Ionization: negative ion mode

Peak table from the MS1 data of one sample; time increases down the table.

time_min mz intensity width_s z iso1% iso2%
3.76 1153.313 2.0e1 4 - - -
3.80 885.108 1.2e1 3 - - -
3.81 375.147 3.6e1 3 - - -
3.81 327.131 2.8e1 3 - - -
3.81 152.900 2.4e1 3 - - -
3.81 162.988 1.1e1 3 - - -
3.81 650.077 1.7e1 3 - - -
3.82 812.315 3.8e1 3 - - -
3.83 536.005 3.7e1 3 - - -
3.84 793.218 4.2e1 3 - - -
3.84 277.074 3.7e1 5 - - -
3.84 840.170 2.9e1 4 - - -
3.84 629.969 2.7e1 5 - - -
3.84 428.109 2.5e1 2 - - -
3.84 877.161 2.5e1 2 - - -
3.84 990.205 2.2e1 4 - - -
3.85 1181.314 4.4e1 3 - - -
3.85 266.081 3.7e1 3 - - -
3.85 855.187 2.8e1 4 - - -
3.85 537.006 2.7e1 5 - - -
3.85 433.107 2.3e1 4 - - -
3.85 897.122 2.1e1 3 - - -
3.85 539.032 1.4e1 4 - - -
3.86 116.929 4.1e1 24 - - -
3.86 443.059 2.0e1 4 - - -
3.86 289.077 1.3e1 3 - - -
3.86 448.070 2.2e1 4 - - -
3.86 638.986 1.9e1 3 - - -
3.88 432.204 2.4e1 3 - - -
3.91 115.925 6.1e0 6 - - -
3.92 532.129 4.0e1 3 - - -
3.92 486.123 3.1e1 4 - - -
3.92 487.126 2.8e1 2 - - -
3.92 450.049 2.5e1 3 - - -
3.92 611.159 1.2e1 9 - - -
3.92 315.020 7.3e0 4 - - -
3.92 954.120 2.2e1 3 - - -
3.92 661.153 2.1e1 4 - - -
3.92 541.040 1.4e1 3 - - -
3.92 179.071 1.1e1 2 - - -
3.92 103.926 9.1e0 3 - - -
3.93 977.124 4.5e1 3 - - -
3.93 547.040 3.7e1 3 - - -
3.93 572.000 3.2e1 5 - - -
3.93 226.882 1.5e1 3 - - -
3.94 495.064 3.8e1 4 - - -
3.94 557.018 3.7e1 4 - - -
3.94 1010.070 2.8e1 3 - - -
3.94 152.897 2.5e1 4 - - -
3.94 911.170 9.1e0 4 - - -
3.95 1029.244 2.9e1 2 - - -
3.95 387.040 1.1e1 3 - - -
3.96 555.028 1.2e1 3 - - -
3.97 581.186 1.5e1 3 - - -
3.97 208.041 9.2e0 3 - - -
3.97 585.952 8.9e0 3 - - -
3.98 771.231 4.2e1 4 - - -
3.98 607.155 3.8e1 5 - - -
3.98 248.069 3.6e1 3 - - -
3.98 769.223 3.6e1 3 1 65 -
3.98 739.214 2.9e1 2 - - -
3.98 440.044 2.6e1 3 - - -
3.98 740.193 2.1e1 4 - - -
3.98 1255.355 2.0e1 4 - - -
3.98 305.971 1.0e1 6 - - -
3.98 134.984 5.1e0 4 - - -
3.99 779.192 2.6e1 3 - - -
3.99 221.085 2.3e1 2 - - -
3.99 853.180 2.3e1 4 - - -
3.99 600.954 1.1e1 4 - - -
4.00 209.048 3.5e1 4 - - -
4.00 758.237 2.7e1 3 - - -
4.00 855.126 2.2e1 4 - - -
4.00 121.031 1.5e1 3 - - -
4.01 191.035 2.4e1 3 - - -
4.02 161.045 4.0e1 4 - - -
4.02 813.311 2.7e1 4 - - -
4.02 435.214 2.5e1 4 - - -
4.02 837.365 1.8e1 4 - - -
4.02 845.309 9.1e0 4 - - -
4.02 603.068 7.1e0 5 - - -
4.03 492.104 3.7e1 5 - - -
4.03 841.314 3.1e1 4 - - -
4.03 153.090 2.8e1 3 - - -
4.03 195.068 3.4e1 2 - - -
4.04 739.205 1.3e1 2 - - -
4.05 371.098 1.4e1 5 - - -
4.05 406.053 4.1e0 3 - - -
4.06 879.335 4.0e1 3 - - -
4.07 381.082 1.6e1 4 - - -
4.08 520.185 1.2e1 3 - - -
4.08 206.974 1.2e1 9 - - -
4.08 193.054 4.4e1 4 - - -
4.08 455.103 9.1e0 4 - - -
4.08 476.109 8.8e0 4 - - -
4.09 134.989 1.0e1 7 - - -
4.09 475.109 1.0e1 4 - - -
4.10 117.930 1.1e1 4 - - -
4.11 481.072 1.6e1 6 - - -
4.11 737.208 6.1e0 4 - - -
4.12 1025.360 4.1e0 3 - - -
4.13 683.258 2.7e1 3 - - -
4.13 549.197 1.7e1 3 - - -
4.13 190.925 7.1e0 6 - - -
4.13 341.098 5.1e0 4 - - -
4.14 589.260 7.1e0 2 - - -
4.15 657.669 3.9e1 2 - - -
4.15 633.274 1.4e1 4 - - -
4.15 915.237 4.1e0 5 - - -
4.16 1395.292 2.2e1 5 - - -
4.16 546.130 1.7e1 3 - - -
4.16 658.167 1.4e1 3 - - -
4.16 576.632 9.1e0 3 - - -
4.17 370.094 3.0e1 5 - - -
4.17 1361.382 1.7e1 4 - - -
4.17 576.141 1.5e1 4 - - -
4.17 134.865 4.1e0 5 - - -
4.18 667.183 3.5e1 4 - - -
4.18 486.002 5.1e0 6 - - -
4.19 755.213 4.1e1 3 - - -
4.19 422.984 1.0e1 3 - - -
4.19 684.624 6.1e0 4 - - -
4.19 149.027 2.3e1 3 - - -
4.19 756.197 1.2e1 4 - - -
4.20 469.983 2.3e1 2 - - -
4.20 660.123 1.8e1 3 - - -
4.21 115.003 1.6e1 3 - - -
4.22 747.249 1.6e1 6 1 50 -
4.22 1076.419 8.1e0 7 - - -
4.22 173.865 6.1e0 6 - - -
4.22 902.272 5.1e0 3 - - -
4.23 815.322 3.0e0 4 - - -
4.24 115.919 8.1e0 9 - - -
4.25 102.950 2.7e1 10 - - -
4.25 431.186 6.1e0 2 - - -
4.25 389.131 4.4e1 3 - - -
4.25 183.018 1.4e1 7 - - -
4.25 206.975 8.1e0 4 - - -
4.25 146.933 6.1e0 5 - - -
4.26 682.043 1.6e1 4 - - -
4.26 681.121 1.3e1 4 - - -
4.27 969.192 4.5e1 4 - - -
4.27 695.078 3.5e1 3 - - -
4.27 777.260 2.8e1 8 - - -
4.27 478.068 7.1e0 3 - - -
4.28 160.042 2.6e1 4 - - -
4.28 826.249 2.5e1 3 - - -
4.29 561.094 2.7e1 3 - - -
4.29 113.024 1.8e1 3 - - -
4.29 807.253 9.1e0 3 - - -
4.30 1249.326 3.7e1 4 - - -
4.30 161.045 3.6e1 2 - - -
4.30 391.086 2.1e1 3 - - -
4.30 744.051 1.2e1 6 - - -
4.30 137.007 4.3e1 6 - - -
4.30 372.047 1.4e1 7 - - -
4.30 684.114 1.2e1 2 - - -
4.31 657.174 2.3e1 3 - - -
4.31 657.661 1.5e1 5 - - -
4.31 118.995 5.2e0 5 - - -
4.33 103.918 1.1e1 5 - - -
4.33 193.052 1.0e1 3 - - -
4.34 778.265 1.3e1 4 - - -
4.34 841.284 5.1e0 3 - - -
4.35 173.873 7.8e0 5 - - -
4.36 186.111 1.9e1 4 - - -
4.36 625.163 1.2e1 3 - - -
4.36 825.250 4.1e1 5 - - -
4.36 773.230 4.1e0 3 - - -
4.37 431.108 3.7e1 4 - - -
4.37 478.086 2.6e1 4 - - -
4.37 117.929 6.8e0 7 - - -
4.38 777.245 2.0e1 3 - - -
4.38 793.126 7.9e0 3 - - -
4.38 814.324 7.1e0 4 - - -
4.38 842.124 6.4e0 4 - - -
4.39 609.138 4.1e0 5 - - -
4.40 530.109 2.1e1 4 1 29 -
4.40 115.924 1.0e1 4 - - -
4.40 100.934 5.1e0 5 - - -
4.41 477.066 1.2e1 3 - - -
4.41 404.087 3.5e1 4 - - -
4.41 306.068 9.6e0 4 - - -
4.42 116.928 3.9e1 21 - - -
4.42 541.119 3.1e1 5 - - -
4.43 620.123 2.5e1 3 - - -
4.43 715.253 1.1e1 4 - - -
4.43 134.988 1.1e1 3 - - -
4.43 103.922 1.0e1 5 - - -
4.43 178.980 1.0e1 3 - - -
4.43 915.263 4.1e0 4 - - -
4.46 173.876 1.1e1 5 - - -
4.46 100.930 8.1e0 6 - - -
4.46 866.208 8.1e0 3 - - -
4.46 828.300 2.4e1 3 - - -
4.46 432.043 1.8e1 3 - - -
4.46 145.927 8.1e0 4 - - -
4.47 633.250 2.9e1 3 - - -
4.47 102.951 1.7e1 4 - - -
4.47 728.218 1.4e1 4 - - -
